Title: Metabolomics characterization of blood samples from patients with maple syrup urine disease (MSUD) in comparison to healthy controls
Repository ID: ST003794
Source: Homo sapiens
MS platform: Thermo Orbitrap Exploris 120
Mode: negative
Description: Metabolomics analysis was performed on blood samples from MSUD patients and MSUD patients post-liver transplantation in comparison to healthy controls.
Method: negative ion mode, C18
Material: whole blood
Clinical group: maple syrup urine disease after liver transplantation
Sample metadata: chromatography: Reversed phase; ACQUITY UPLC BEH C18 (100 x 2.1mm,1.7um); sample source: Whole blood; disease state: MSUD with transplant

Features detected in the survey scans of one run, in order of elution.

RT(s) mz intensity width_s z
111 593.3347 6.2e4 2 -
111 512.2688 5.7e5 2 1
111 393.2283 5.0e5 7 -
111 515.1591 4.7e5 5 1
111 430.2083 4.7e5 4 1
111 215.1653 3.0e5 2 -
111 449.1275 1.9e5 6 -
111 588.2583 1.4e5 9 -
111 443.2289 1.4e5 5 -
111 513.1434 1.2e5 7 -
111 474.2273 1.2e5 3 -
111 370.2316 1.1e5 8 -
111 269.1759 1.0e5 11 -
111 209.1547 9.6e4 3 -
111 350.2053 9.4e4 10 -
111 274.1119 7.7e4 2 -
111 454.2084 7.5e4 8 -
111 248.9023 2.8e5 2 -
111 666.3262 2.7e5 4 1
111 521.1485 1.8e5 6 1
111 427.1430 1.8e5 6 -
111 411.2197 1.4e5 2 -
111 202.9498 1.1e5 12 -
111 449.2175 1.1e5 6 -
111 269.1395 1.0e5 8 -
111 465.1437 1.0e5 5 -
111 511.1639 9.0e4 7 -
111 511.1452 7.5e4 8 -
111 194.9869 6.7e4 1 -
111 459.1692 6.6e4 2 -
111 443.1379 6.5e4 2 -
111 347.1864 6.4e4 8 -
111 491.1380 2.5e5 6 1
111 220.9414 1.7e5 2 -
111 268.9830 1.4e5 2 -
111 595.3503 1.3e5 2 -
111 312.9729 1.1e5 1 -
111 390.2134 8.7e4 5 -
111 222.9384 8.4e4 2 -
111 281.6199 6.9e4 2 -
111 219.9582 6.3e4 11 -
112 315.1386 3.4e5 2 -
112 162.9338 2.7e5 5 -
112 465.1223 2.7e5 5 1
112 411.2388 2.1e5 8 1
112 343.2126 1.8e5 4 -
112 448.3070 1.2e5 2 -
112 428.1926 7.7e4 12 -
112 201.9516 7.1e4 18 -
112 260.8607 6.7e4 5 -
112 289.1657 6.3e4 6 -
112 602.3119 1.5e5 5 1
112 311.1865 1.0e5 7 -
112 465.2493 8.5e4 3 -
112 285.1344 8.4e4 4 -
112 330.1382 8.3e4 2 -
112 340.1531 6.8e4 1 -
112 493.1537 3.7e5 2 1
112 187.1340 3.6e5 3 -
112 592.2531 1.1e5 7 -
112 271.1088 1.1e5 2 -
112 421.2232 9.0e4 2 -
112 343.1762 8.7e4 9 -
112 511.2915 8.5e4 2 -
112 174.0242 7.4e4 26 -
112 594.3053 7.4e4 7 -
112 397.2595 7.2e4 10 -
112 181.1234 3.5e5 2 -
112 592.2894 3.3e5 5 1
112 505.2082 2.7e5 2 -
112 271.1915 2.3e5 2 -
112 397.2054 2.2e5 2 -
112 550.2794 1.4e5 7 -
112 155.1078 9.7e4 5 -
112 206.9408 8.1e4 17 -
112 343.1300 7.9e4 2 -
113 267.1238 4.7e5 2 1
113 209.1183 2.4e5 8 -
113 265.1445 2.0e5 4 -
113 541.1749 1.2e5 12 -
113 546.2477 1.1e5 9 -
113 266.8887 8.8e4 2 -
113 565.3019 8.5e4 3 -
113 339.1449 8.1e4 4 -
113 264.8909 8.1e4 2 -
113 328.1622 8.0e4 3 -
113 556.2334 6.4e4 2 -
113 273.1279 6.3e4 1 -
113 121.0156 1.2e5 49 -
113 239.0674 1.2e5 4 -
113 270.2075 1.1e5 2 -
113 165.0557 7.9e4 2 -
113 130.9409 7.3e4 2 -
113 160.9311 6.6e4 6 -
113 218.9581 4.3e5 15 -
113 349.2020 4.2e5 9 -
113 567.3177 2.3e5 2 1
113 234.0643 1.8e5 2 -
113 143.1078 1.4e5 4 -
113 251.0959 1.0e5 2 -
